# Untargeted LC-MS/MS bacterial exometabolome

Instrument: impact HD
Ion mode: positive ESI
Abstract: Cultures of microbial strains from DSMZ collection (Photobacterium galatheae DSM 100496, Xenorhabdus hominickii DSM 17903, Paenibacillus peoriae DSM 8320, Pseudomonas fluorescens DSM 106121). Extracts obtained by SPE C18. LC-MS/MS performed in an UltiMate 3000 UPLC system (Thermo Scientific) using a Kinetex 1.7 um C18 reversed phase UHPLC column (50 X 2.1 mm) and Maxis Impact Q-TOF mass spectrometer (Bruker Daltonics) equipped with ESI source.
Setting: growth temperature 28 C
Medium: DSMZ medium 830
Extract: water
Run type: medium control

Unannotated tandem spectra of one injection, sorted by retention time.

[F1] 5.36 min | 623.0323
mz = [289.9237, 329.9444, 331.9383, 351.9471, 393.9608, 413.9678, 415.9641, 455.9821, 475.9870, 477.9844, 540.0032, 541.0068, 558.0140, 623.0330]
int = [5, 4, 8, 6, 11, 9, 15, 9, 18, 31, 86, 9, 31, 100]

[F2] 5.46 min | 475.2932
mz = [82.8997, 104.9496, 162.0169, 176.0338, 251.0240, 252.0285, 307.0944, 308.0912, 363.1590, 364.1599, 419.2271, 473.3336]
int = [4, 10, 5, 6, 83, 13, 100, 9, 71, 22, 6, 6]

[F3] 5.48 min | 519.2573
mz = [104.9472, 120.9473, 122.9624, 128.9152, 186.9644, 228.9593, 231.0415, 244.9264, 307.1004, 459.2632, 517.3668, 519.2580]
int = [3, 1, 1, 3, 2, 1, 1, 1, 1, 1, 11, 100]

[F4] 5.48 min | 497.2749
mz = [80.9025, 104.9498, 128.9138, 132.9511, 137.0222, 175.0079, 182.9198, 186.9666, 366.1867, 385.1420, 441.2075, 442.2103, 497.2768]
int = [4, 6, 4, 4, 4, 4, 5, 12, 5, 5, 26, 7, 100]

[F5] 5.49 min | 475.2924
mz = [104.9472, 147.0824, 186.9660, 228.9591, 251.0247, 252.0287, 253.0384, 307.0941, 308.0988, 309.1041, 363.1599, 364.1638, 365.1653, 419.2306, 420.2290, 473.3385]
int = [3, 6, 3, 3, 82, 17, 4, 100, 14, 4, 68, 20, 7, 8, 4, 30]

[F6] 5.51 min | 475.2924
mz = [104.9510, 128.9140, 147.0814, 251.0249, 252.0279, 253.0276, 307.0947, 308.0958, 309.0957, 363.1599, 364.1620, 419.2231, 420.2342, 473.3369]
int = [3, 4, 3, 100, 10, 3, 100, 30, 4, 92, 22, 5, 4, 30]

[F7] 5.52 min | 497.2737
mz = [104.9488, 128.9138, 166.9735, 186.9663, 441.2075, 442.2139, 497.2748]
int = [11, 9, 4, 6, 29, 15, 100]

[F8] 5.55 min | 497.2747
mz = [104.9482, 128.9139, 165.0209, 186.9657, 268.9786, 295.1314, 308.0995, 385.1513, 421.2344, 441.2093, 442.2073, 443.2190, 497.2746]
int = [3, 3, 2, 3, 2, 2, 2, 2, 3, 26, 5, 2, 100]

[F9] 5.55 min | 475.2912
mz = [251.0252, 252.0288, 307.0932, 308.0966, 363.1599, 364.1627, 365.1688, 419.2272, 473.3402]
int = [72, 11, 100, 14, 92, 15, 4, 7, 5]

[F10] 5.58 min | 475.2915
mz = [251.0254, 252.0285, 307.0934, 308.0975, 363.1599, 364.1629, 365.1673, 419.2274]
int = [82, 17, 100, 18, 87, 17, 3, 9]

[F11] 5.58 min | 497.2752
mz = [104.9487, 128.9197, 186.9695, 229.1327, 253.0345, 337.0887, 385.1441, 441.2087, 442.2118, 443.2159, 497.2746]
int = [2, 1, 1, 1, 2, 1, 1, 26, 6, 1, 100]

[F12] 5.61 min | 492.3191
mz = [104.9491, 128.9136, 136.0379, 162.9201, 176.0397, 186.9690, 239.0788, 251.0256, 252.0269, 307.0938, 308.0989, 363.1591, 364.1645, 365.1683, 419.2280, 420.2295, 441.2124, 475.2854, 476.3253]
int = [10, 4, 3, 3, 5, 7, 3, 33, 8, 59, 11, 100, 20, 5, 18, 5, 11, 5, 3]

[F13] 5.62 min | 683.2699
mz = [211.1235, 228.9617, 337.0891, 514.9089, 519.2545, 520.2609, 521.2697]
int = [4, 7, 5, 3, 100, 25, 7]

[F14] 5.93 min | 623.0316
mz = [228.9588, 289.9243, 331.9398, 351.9478, 353.9399, 393.9606, 413.9669, 415.9654, 455.9792, 475.9864, 477.9844, 540.0032, 541.0021, 558.0154, 623.0333]
int = [7, 6, 8, 8, 5, 14, 10, 11, 16, 18, 32, 82, 7, 34, 100]

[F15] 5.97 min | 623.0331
mz = [228.9599, 289.9235, 331.9450, 351.9475, 353.9420, 393.9601, 413.9689, 415.9626, 455.9794, 457.9761, 475.9867, 477.9831, 478.9813, 540.0032, 541.0085, 558.0136, 623.0327]
int = [8, 4, 7, 6, 4, 13, 14, 12, 12, 5, 17, 32, 4, 94, 11, 23, 100]

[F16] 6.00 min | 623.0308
mz = [228.9589, 269.9143, 289.9256, 290.9102, 291.9223, 311.9290, 329.9406, 331.9433, 333.9300, 351.9487, 393.9603, 413.9689, 415.9639, 416.9481, 455.9758, 457.9775, 475.9876, 477.9810, 478.9807, 540.0022, 541.0082, 558.0133, 623.0323]
int = [7, 5, 4, 4, 4, 3, 4, 5, 4, 6, 14, 10, 13, 3, 13, 4, 14, 28, 4, 76, 9, 27, 100]

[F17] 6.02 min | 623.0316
mz = [228.9586, 289.9282, 292.9060, 331.9421, 351.9488, 373.9520, 393.9631, 413.9688, 415.9636, 455.9817, 475.9872, 477.9818, 540.0027, 541.0029, 558.0152, 623.0320]
int = [8, 6, 4, 10, 6, 4, 16, 10, 16, 24, 16, 30, 82, 14, 30, 100]

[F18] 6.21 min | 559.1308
mz = [104.9481, 175.0028, 184.8587, 186.9653, 207.0200, 223.0395, 225.0364, 228.9616, 229.9643, 230.9313, 266.8723, 284.9897, 286.9849, 299.0439, 300.0444, 301.0411, 301.1949, 302.1978, 319.2063, 346.7772, 355.0501, 356.0537, 357.0532, 358.0561, 371.0851, 374.0882, 519.2501, 559.1292]
int = [8, 5, 35, 6, 5, 12, 10, 22, 6, 6, 8, 11, 10, 10, 12, 17, 35, 8, 6, 5, 6, 11, 8, 5, 5, 8, 9, 100]

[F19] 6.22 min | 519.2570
mz = [104.9477, 128.9167, 184.8604, 186.9682, 188.9404, 197.0513, 301.1960, 357.1400, 517.3395, 517.3868, 519.2573]
int = [3, 3, 4, 2, 2, 3, 2, 2, 3, 4, 100]

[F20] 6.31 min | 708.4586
mz = [111.0778, 163.9785, 167.9476, 181.9642, 184.8609, 185.9607, 198.9459, 228.9601, 266.8684, 287.1786, 387.1796, 401.1935, 402.1940, 423.1812, 444.2363, 466.2263, 467.2266, 523.4635, 524.4722, 551.5056, 651.4050, 652.4109, 665.4137, 708.4588]
int = [2, 2, 9, 11, 4, 7, 2, 2, 2, 7, 3, 7, 4, 3, 2, 9, 5, 6, 3, 2, 6, 2, 4, 100]

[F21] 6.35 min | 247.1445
mz = [104.9469, 107.0184, 124.0471, 148.0524, 162.8741, 165.0820, 184.8615]
int = [5, 11, 100, 28, 6, 5, 9]

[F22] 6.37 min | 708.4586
mz = [95.0392, 167.9470, 181.9654, 184.8596, 185.9619, 186.9664, 209.9149, 228.9592, 287.1785, 401.1965, 402.1964, 423.1820, 466.2249, 467.2223, 495.2603, 523.4722, 524.4740, 551.3228, 551.5017, 652.4082, 665.4127, 666.4153, 705.5132, 708.4579]
int = [1, 8, 4, 5, 6, 1, 1, 2, 10, 16, 1, 3, 11, 3, 1, 7, 2, 1, 1, 1, 5, 3, 1, 100]

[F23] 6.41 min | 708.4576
mz = [124.8976, 167.9471, 176.9629, 181.9654, 184.8586, 185.9601, 228.9611, 287.1764, 288.1782, 308.8755, 365.1245, 401.1938, 402.2017, 423.1852, 424.2117, 444.2395, 466.2235, 467.2283, 510.4500, 523.4664, 535.4706, 651.4036, 655.4325, 665.4187, 705.5228, 706.3098, 706.5242, 708.4578]
int = [1, 6, 1, 3, 4, 3, 4, 6, 2, 1, 1, 12, 2, 2, 1, 2, 10, 3, 1, 5, 1, 2, 2, 3, 3, 1, 3, 100]

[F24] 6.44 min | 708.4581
mz = [167.9489, 181.9696, 185.9600, 228.9625, 287.1796, 288.1803, 365.1284, 401.1970, 409.1654, 423.1765, 466.2249, 467.2289, 523.4697, 535.4675, 557.4698, 651.3851, 652.4091, 655.4347, 664.4869, 665.3980, 666.4168, 667.4290, 705.5015, 706.5019, 708.4581]
int = [9, 3, 5, 2, 6, 3, 2, 15, 2, 3, 14, 2, 8, 3, 1, 2, 2, 2, 1, 2, 1, 2, 2, 1, 100]

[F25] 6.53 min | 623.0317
mz = [184.8618, 289.9241, 351.9422, 353.9440, 355.0563, 393.9604, 395.9540, 413.9675, 415.9639, 455.9800, 457.9760, 475.9895, 477.9850, 540.0022, 541.0005, 558.0120, 559.0144, 623.0329]
int = [7, 4, 5, 6, 6, 19, 4, 13, 9, 20, 6, 17, 28, 96, 7, 36, 5, 100]

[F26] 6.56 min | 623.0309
mz = [125.9518, 184.8580, 299.0449, 331.9356, 351.9458, 353.9456, 355.0544, 393.9604, 413.9646, 415.9658, 455.9784, 475.9849, 477.9818, 540.0015, 541.0023, 558.0145, 623.0317]
int = [5, 9, 6, 5, 6, 4, 5, 24, 12, 14, 12, 17, 26, 79, 11, 25, 100]

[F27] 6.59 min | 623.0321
mz = [167.9722, 184.8602, 289.9235, 290.9077, 331.9397, 333.9332, 351.9496, 352.9339, 354.9223, 355.0553, 393.9591, 413.9645, 415.9664, 455.9814, 457.9808, 475.9869, 477.9846, 478.9833, 493.9996, 540.0014, 541.0046, 558.0143, 559.0231, 621.3903, 623.0330]
int = [4, 8, 10, 6, 10, 5, 7, 4, 5, 6, 19, 9, 7, 18, 8, 18, 28, 5, 4, 100, 5, 33, 7, 4, 100]

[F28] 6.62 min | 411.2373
mz = [80.8975, 104.9484, 162.9171, 184.8598, 221.1043, 329.2293, 330.2298, 409.1786, 409.2072]
int = [5, 13, 5, 25, 6, 100, 14, 5, 8]

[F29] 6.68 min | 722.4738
mz = [124.8978, 142.9103, 181.9654, 182.9676, 184.8607, 194.9751, 195.9781, 198.9468, 199.9768, 200.9824, 287.1790, 323.1247, 329.2258, 337.0904, 346.7762, 401.1982, 423.1783, 424.1848, 480.2415, 505.3116, 523.4972, 665.4149, 666.4186, 667.4216, 685.4381, 686.4374, 719.4949, 722.4753]
int = [3, 2, 42, 2, 3, 6, 3, 4, 2, 2, 7, 2, 2, 4, 2, 11, 13, 3, 4, 2, 2, 26, 15, 3, 40, 15, 2, 100]

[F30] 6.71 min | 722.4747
mz = [142.9098, 181.9655, 182.9700, 184.8598, 194.9751, 196.9785, 198.9444, 199.9789, 287.1782, 329.1454, 329.2203, 337.0934, 346.7708, 401.1958, 423.1829, 424.1845, 444.7138, 480.2406, 481.2440, 551.3303, 665.4185, 666.4216, 685.4367, 686.4349, 719.4780, 719.5724, 720.4719, 722.4744]
int = [2, 46, 2, 3, 3, 2, 2, 4, 4, 7, 2, 4, 1, 12, 10, 3, 1, 6, 2, 2, 21, 10, 27, 12, 2, 1, 2, 100]

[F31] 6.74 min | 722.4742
mz = [124.8973, 142.9110, 179.0763, 181.9647, 184.8600, 194.9765, 198.9465, 199.9791, 284.7935, 287.1758, 288.1832, 337.0891, 401.1979, 402.2001, 413.2588, 423.1777, 424.1790, 425.1789, 480.2364, 481.2419, 525.4731, 665.4145, 666.4155, 667.4213, 685.4384, 686.4355, 719.4827, 722.4736]
int = [2, 2, 2, 44, 5, 4, 1, 9, 2, 5, 2, 4, 10, 5, 2, 11, 3, 1, 5, 2, 2, 29, 8, 2, 29, 7, 1, 100]

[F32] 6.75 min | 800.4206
mz = [181.9645, 239.9115, 241.9057, 242.9079, 257.9225, 259.9188, 260.9171, 261.9174, 266.0211, 413.2567, 456.2396, 467.1432, 487.1038, 500.1459, 501.1306, 519.2629, 523.4711, 524.4701, 540.1749, 710.3617, 722.4711, 723.4730, 725.3499, 739.4469, 740.4609, 782.4106, 783.4177, 784.4106]
int = [10, 5, 74, 9, 5, 100, 27, 8, 36, 12, 15, 5, 6, 6, 6, 6, 37, 11, 7, 6, 38, 17, 7, 13, 6, 23, 20, 6]

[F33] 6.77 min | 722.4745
mz = [142.9117, 181.9664, 182.9679, 184.8592, 194.9744, 196.9822, 198.9446, 199.9796, 242.8257, 287.1775, 288.1795, 337.0916, 401.1995, 402.2012, 423.1797, 424.1860, 480.2459, 481.2341, 495.2570, 525.4815, 551.3180, 665.4151, 666.4249, 667.4189, 667.4670, 685.4399, 686.4394, 722.4745]
int = [3, 40, 2, 3, 5, 2, 5, 6, 2, 6, 2, 2, 8, 2, 12, 3, 7, 2, 1, 1, 2, 25, 12, 2, 1, 35, 10, 100]

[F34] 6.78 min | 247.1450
mz = [80.8984, 82.8975, 107.0185, 124.0479, 125.0499, 148.0507, 162.8739, 165.0818, 184.8587, 189.0944]
int = [4, 5, 8, 100, 6, 23, 6, 15, 13, 4]

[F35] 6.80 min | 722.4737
mz = [124.8960, 142.9123, 181.9658, 184.8581, 186.8615, 198.9485, 199.9788, 216.9541, 287.1829, 337.0887, 381.1765, 401.1960, 402.2010, 423.1795, 424.1785, 480.2422, 481.2423, 665.4150, 666.4215, 667.4105, 668.4271, 685.4374, 686.4399, 719.4698, 722.4738]
int = [2, 2, 44, 1, 2, 3, 5, 2, 5, 4, 2, 9, 4, 9, 3, 7, 3, 24, 10, 2, 2, 44, 16, 2, 100]

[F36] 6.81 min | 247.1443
mz = [80.8965, 82.8952, 104.9484, 107.0184, 107.9246, 124.0478, 148.0518, 165.0828, 166.0850, 184.8601, 185.8581]
int = [8, 10, 6, 12, 5, 100, 30, 9, 6, 11, 7]

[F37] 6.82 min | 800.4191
mz = [181.9645, 241.9048, 242.9062, 244.9334, 248.0070, 257.9188, 259.9180, 260.9181, 261.9184, 266.0197, 456.2378, 485.1463, 487.1180, 500.1450, 501.1367, 523.4717, 524.4691, 540.1747, 665.4165, 709.3342, 722.4747, 723.4758, 725.3489, 739.4510, 740.4539, 782.4084, 783.4087, 784.4137]
int = [11, 71, 16, 5, 7, 6, 100, 24, 9, 45, 15, 5, 6, 6, 6, 32, 16, 9, 8, 5, 39, 13, 13, 14, 6, 34, 12, 5]

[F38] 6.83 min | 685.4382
mz = [81.0210, 120.9259, 123.0778, 133.0451, 145.9652, 163.9756, 184.8605, 225.1968, 284.7920, 297.0952, 401.2011, 509.4605, 510.4561, 519.2564, 520.2587, 523.4675, 524.4749, 531.4378, 532.4383, 535.4611, 545.4500, 546.4574, 629.4130, 643.4304, 644.4326, 645.4315, 683.5217, 685.4388]
int = [1, 9, 1, 1, 1, 18, 3, 1, 1, 1, 6, 4, 2, 5, 2, 19, 6, 4, 1, 2, 13, 3, 3, 6, 2, 1, 1, 100]

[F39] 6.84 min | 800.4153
mz = [181.9675, 198.9447, 241.9059, 242.9092, 257.9179, 259.9179, 260.9215, 261.9225, 266.0199, 423.1830, 483.1266, 485.1404, 487.1133, 500.1406, 502.1322, 523.4681, 524.4741, 540.1763, 541.1768, 709.3549, 722.4701, 723.4681, 725.3522, 739.4531, 740.4556, 782.4058, 783.4038, 784.4078]
int = [4, 4, 59, 9, 4, 100, 12, 4, 29, 4, 6, 6, 5, 4, 4, 33, 7, 7, 6, 5, 38, 14, 6, 21, 7, 19, 11, 5]

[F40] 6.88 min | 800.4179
mz = [157.9656, 181.9635, 184.8589, 198.9484, 241.9064, 242.9069, 257.9269, 259.9181, 260.9171, 261.9183, 266.0189, 329.1433, 337.0909, 523.4656, 524.4751, 525.4794, 665.4113, 710.3478, 722.4750, 723.3351, 723.4828, 725.3481, 739.4585, 740.4636, 782.4212, 783.4153, 784.4232, 797.4186]
int = [6, 5, 8, 5, 63, 15, 6, 100, 12, 9, 31, 6, 5, 29, 11, 6, 9, 6, 44, 5, 13, 6, 14, 11, 18, 13, 5, 5]

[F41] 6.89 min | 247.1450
mz = [80.8993, 107.0168, 107.9283, 124.0471, 125.0512, 148.0505, 165.0809, 166.9772, 184.8567]
int = [5, 6, 7, 100, 5, 20, 6, 5, 14]

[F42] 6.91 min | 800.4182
mz = [181.9669, 184.8577, 228.9552, 239.9121, 241.9053, 242.9109, 259.9182, 260.9180, 266.0193, 456.2337, 467.1440, 485.1327, 487.1076, 515.1897, 523.4669, 524.4768, 540.1836, 542.1540, 665.4103, 709.3415, 722.4713, 723.4771, 739.4490, 740.4523, 782.4139, 783.4061, 784.4171, 797.3834]
int = [9, 14, 6, 10, 62, 16, 100, 24, 37, 6, 6, 10, 6, 7, 38, 11, 13, 6, 8, 8, 48, 6, 23, 6, 25, 17, 6, 6]

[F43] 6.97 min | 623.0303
mz = [125.9519, 162.8748, 184.8587, 186.9712, 269.9182, 274.9165, 284.7906, 309.9386, 331.9408, 351.9458, 393.9615, 413.9711, 415.9645, 455.9795, 457.9762, 475.9863, 477.9814, 540.0006, 541.0125, 558.0142, 620.4342, 621.3367, 623.0306]
int = [4, 6, 6, 4, 5, 5, 5, 6, 8, 11, 4, 14, 6, 10, 4, 19, 34, 81, 13, 28, 4, 4, 100]

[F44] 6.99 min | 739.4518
mz = [163.9743, 177.0597, 184.8596, 194.9759, 198.9469, 199.9505, 216.9584, 217.0192, 244.8212, 255.1003, 265.0927, 309.1470, 346.7744, 407.2284, 437.1929, 446.7127, 475.2356, 497.2190, 519.2532, 575.5021, 721.4538, 736.4854, 737.4174, 739.4518]
int = [2, 2, 4, 3, 44, 2, 5, 2, 3, 3, 2, 2, 2, 2, 3, 3, 5, 6, 4, 3, 3, 3, 2, 100]

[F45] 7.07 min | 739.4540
mz = [160.9867, 176.9625, 184.8598, 186.9663, 197.0508, 198.9466, 216.9590, 228.9577, 254.9656, 287.1759, 346.7750, 423.1819, 446.7037, 475.2394, 497.2289, 519.2648, 587.5539, 685.4463, 737.4948, 739.4529]
int = [2, 3, 6, 3, 2, 46, 8, 6, 2, 4, 3, 4, 3, 8, 7, 4, 3, 5, 2, 100]

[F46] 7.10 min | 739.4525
mz = [163.9743, 184.8586, 198.9457, 205.1293, 216.9600, 235.0660, 287.1783, 335.1675, 346.7910, 381.1763, 404.7303, 415.0172, 423.1809, 424.1865, 446.7123, 475.2374, 497.2239, 587.5424, 685.4276, 695.4598, 736.4808, 737.4094, 737.5142, 739.4519]
int = [4, 7, 58, 2, 4, 2, 4, 3, 3, 3, 4, 3, 3, 3, 2, 9, 10, 4, 3, 3, 4, 4, 3, 100]

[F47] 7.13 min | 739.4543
mz = [176.9673, 184.8617, 198.9466, 216.9597, 228.9582, 231.0359, 266.8707, 287.1772, 423.1824, 424.7517, 475.2356, 476.2397, 497.2248, 519.2532, 575.5002, 576.5151, 685.4402, 736.5137, 737.4039, 737.4841, 739.4542]
int = [2, 3, 58, 17, 3, 3, 2, 7, 6, 3, 10, 3, 5, 3, 3, 3, 4, 5, 3, 4, 100]

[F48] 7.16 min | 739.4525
mz = [64.9242, 163.9737, 184.8609, 198.9482, 216.9605, 228.9577, 237.0944, 242.8217, 247.0449, 284.7959, 287.1821, 305.1874, 423.1741, 475.2372, 476.2379, 497.2269, 519.2594, 587.5505, 685.4343, 736.4968, 737.3675, 737.4376, 739.4549]
int = [3, 4, 5, 68, 6, 3, 4, 3, 3, 3, 3, 2, 4, 3, 4, 7, 3, 4, 5, 3, 3, 3, 100]

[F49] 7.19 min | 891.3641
mz = [137.0191, 346.7780, 415.1354, 588.5465, 608.2452, 722.4944, 739.4434, 740.4896, 891.3621]
int = [2, 4, 6, 2, 3, 3, 4, 3, 100]

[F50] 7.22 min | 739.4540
mz = [120.9259, 132.9494, 163.9739, 184.8585, 185.8605, 198.9469, 199.9455, 216.9608, 268.9778, 287.1782, 295.1345, 299.2354, 337.0959, 346.7731, 415.2085, 423.1859, 438.9783, 475.2394, 476.2457, 497.2218, 498.2229, 587.5524, 588.5626, 685.4406, 736.4884, 737.3983, 737.4987, 739.4542]
int = [3, 3, 3, 7, 2, 44, 3, 6, 2, 7, 2, 2, 3, 2, 2, 2, 2, 7, 3, 7, 3, 4, 2, 5, 3, 4, 3, 100]

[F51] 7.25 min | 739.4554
mz = [74.0443, 184.8585, 186.9605, 198.9471, 216.9572, 287.1835, 299.0396, 337.0912, 384.7813, 400.9131, 423.1814, 437.1828, 475.2374, 497.2260, 519.2503, 587.5521, 588.5529, 597.4771, 681.4349, 685.4379, 686.4408, 737.4941, 737.5693, 739.4510]
int = [3, 10, 2, 61, 9, 5, 3, 3, 3, 2, 3, 3, 4, 5, 4, 8, 4, 4, 3, 8, 3, 3, 3, 100]
